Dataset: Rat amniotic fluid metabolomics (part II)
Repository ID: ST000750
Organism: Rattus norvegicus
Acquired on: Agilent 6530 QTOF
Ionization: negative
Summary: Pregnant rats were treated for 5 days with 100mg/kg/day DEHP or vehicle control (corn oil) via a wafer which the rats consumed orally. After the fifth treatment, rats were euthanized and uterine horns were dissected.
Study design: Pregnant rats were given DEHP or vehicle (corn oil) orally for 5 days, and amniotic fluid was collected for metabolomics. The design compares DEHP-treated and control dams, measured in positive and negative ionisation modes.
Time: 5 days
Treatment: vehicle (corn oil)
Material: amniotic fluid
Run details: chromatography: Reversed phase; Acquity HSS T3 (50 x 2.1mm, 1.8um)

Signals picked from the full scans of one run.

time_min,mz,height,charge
24.34,826.561,7.0e4,1
24.34,894.548,1.3e4,1
24.34,816.531,9.0e3,1
24.35,217.952,1.5e4,-
24.37,772.595,7.7e3,1
24.37,762.565,5.3e3,1
24.38,572.482,8.2e4,1
24.38,582.511,5.5e4,1
24.38,668.456,5.9e3,1
24.39,802.561,4.6e4,1
24.39,870.549,8.3e3,1
24.40,792.533,6.6e3,1
24.46,764.527,6.4e3,1
24.47,852.577,1.5e4,1
24.47,487.440,8.0e3,1
24.53,746.514,1.6e4,1
24.53,509.377,5.8e3,1
24.53,828.577,6.3e3,1
24.58,843.585,5.9e3,1
24.58,775.599,2.5e4,1
24.59,765.572,1.0e4,1
24.60,421.227,4.6e4,1
24.60,722.514,3.6e4,1
24.60,485.274,3.5e4,-
24.60,325.184,3.1e4,1
24.60,574.499,2.6e4,1
24.60,514.276,2.5e4,1
24.60,486.278,2.2e4,1
24.60,504.248,1.1e4,1
24.60,530.271,7.5e3,1
24.60,128.949,7.5e3,-
24.60,764.578,7.3e3,-
24.60,552.268,6.7e3,1
24.60,906.594,6.4e3,1
24.60,110.976,6.1e3,-
24.61,130.944,1.5e5,1
24.61,100.934,1.2e5,-
24.61,134.894,1.6e4,1
24.61,896.567,1.1e4,1
24.61,98.939,6.5e3,-
24.61,566.247,5.3e3,1
24.62,584.525,8.7e3,1
24.62,160.842,5.5e3,-
24.63,556.219,1.7e4,1
24.63,546.191,1.1e4,1
24.66,772.529,7.3e3,1
24.67,908.514,6.0e3,1
24.68,778.561,6.0e4,1
24.68,846.547,1.4e4,1
24.68,768.532,7.7e3,1
24.74,748.529,1.2e4,1
24.78,283.264,6.3e3,-
24.81,804.578,7.6e4,1
24.81,872.565,1.5e4,1
24.81,794.548,1.0e4,1
24.81,367.358,6.9e3,1
24.81,934.535,6.0e3,1
24.83,217.952,1.5e4,-
24.86,119.036,5.8e3,-
24.89,878.595,8.3e3,1
24.98,766.540,2.0e4,1
24.99,922.579,1.3e4,1
24.99,173.926,6.6e3,-
25.00,854.593,6.4e4,1
25.00,844.563,8.5e3,1
25.00,129.936,6.2e3,-
25.00,984.549,5.5e3,1
25.04,255.233,1.0e4,-
25.06,600.514,1.9e4,1
25.06,610.542,1.1e4,1
25.07,830.593,3.4e4,1
25.07,898.580,7.9e3,1
25.08,820.563,5.6e3,1
25.15,750.545,5.8e3,1
25.15,700.527,5.7e3,1
25.23,774.544,1.1e4,1
25.31,790.597,7.9e3,1
25.33,803.629,5.4e3,1
25.35,750.545,1.0e4,1
25.44,806.592,1.1e4,1
25.64,832.608,1.4e4,1
25.68,173.927,5.4e3,-
25.69,855.660,1.5e4,1
26.22,230.870,5.5e3,-
26.23,200.858,5.5e3,-
26.34,831.662,1.2e4,1
26.49,857.676,2.2e4,1
26.49,925.663,5.7e3,1
26.49,680.576,5.6e3,1
26.51,776.551,9.6e3,1
27.04,132.939,6.7e3,-
27.39,230.870,5.6e3,-
27.54,778.567,9.4e3,1
27.79,859.692,9.3e3,1
29.24,780.583,8.7e3,1
